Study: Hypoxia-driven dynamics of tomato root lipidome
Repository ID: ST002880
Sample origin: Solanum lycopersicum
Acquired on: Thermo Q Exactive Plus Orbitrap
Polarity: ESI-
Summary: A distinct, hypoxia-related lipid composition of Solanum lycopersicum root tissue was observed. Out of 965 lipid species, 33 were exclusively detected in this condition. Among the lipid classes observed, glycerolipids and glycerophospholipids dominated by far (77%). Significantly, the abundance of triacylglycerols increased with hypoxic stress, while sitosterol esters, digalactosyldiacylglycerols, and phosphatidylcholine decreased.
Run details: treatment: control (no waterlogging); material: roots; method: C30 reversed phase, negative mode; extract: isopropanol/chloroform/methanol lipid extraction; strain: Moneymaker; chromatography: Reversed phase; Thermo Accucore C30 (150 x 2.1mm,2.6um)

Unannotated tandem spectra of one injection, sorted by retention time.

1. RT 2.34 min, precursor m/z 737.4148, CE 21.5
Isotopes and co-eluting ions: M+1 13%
data <- data.frame(mz = c(58.997, 71.936, 81.937, 124.032, 294.879, 737.415),
  intensity = c(35, 40, 47, 38, 41, 1000))

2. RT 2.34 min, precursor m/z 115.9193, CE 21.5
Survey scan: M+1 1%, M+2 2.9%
data <- data.frame(mz = c(99.924, 100.925, 115.919),
  intensity = c(102, 7, 1000))

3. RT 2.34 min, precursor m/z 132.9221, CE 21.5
data <- data.frame(mz = c(100.932, 115.919, 116.920, 132.922),
  intensity = c(66, 1000, 48, 222))

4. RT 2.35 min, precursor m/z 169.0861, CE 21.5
data <- data.frame(mz = c(111.101, 125.096, 134.893, 169.086),
  intensity = c(76, 1000, 380, 339))

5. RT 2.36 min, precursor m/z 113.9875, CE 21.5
data <- data.frame(mz = c(68.924, 68.928, 68.994, 69.998, 83.001, 97.930, 113.988),
  intensity = c(304, 1000, 963, 860, 45, 346, 175))

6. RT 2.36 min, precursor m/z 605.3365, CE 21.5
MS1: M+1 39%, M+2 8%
data <- data.frame(mz = c(164.849, 270.109, 298.989, 451.318, 605.337),
  intensity = c(15, 14, 13, 14, 1000))

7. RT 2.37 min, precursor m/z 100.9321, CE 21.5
data <- data.frame(mz = c(83.929, 100.932),
  intensity = c(7, 1000))

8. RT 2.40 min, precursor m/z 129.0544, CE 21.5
data <- data.frame(mz = c(62.570, 70.658, 76.549, 83.146, 85.028, 90.146, 99.924, 129.054),
  intensity = c(148, 1000, 156, 149, 135, 169, 426, 195))

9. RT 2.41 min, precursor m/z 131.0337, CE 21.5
data <- data.frame(mz = c(87.044, 99.924, 113.925, 131.033),
  intensity = c(212, 1000, 858, 103))

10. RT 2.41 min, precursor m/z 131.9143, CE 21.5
data <- data.frame(mz = c(99.924, 100.932, 115.919),
  intensity = c(262, 38, 1000))

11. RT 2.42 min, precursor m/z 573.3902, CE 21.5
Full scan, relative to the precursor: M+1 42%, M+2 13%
data <- data.frame(mz = c(57.042, 288.293, 513.369),
  intensity = c(57, 486, 1000))

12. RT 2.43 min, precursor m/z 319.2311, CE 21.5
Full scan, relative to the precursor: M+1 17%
data <- data.frame(mz = c(79.957, 106.044, 112.984, 201.928, 232.169, 319.231),
  intensity = c(10, 5, 6, 5, 5, 1000))
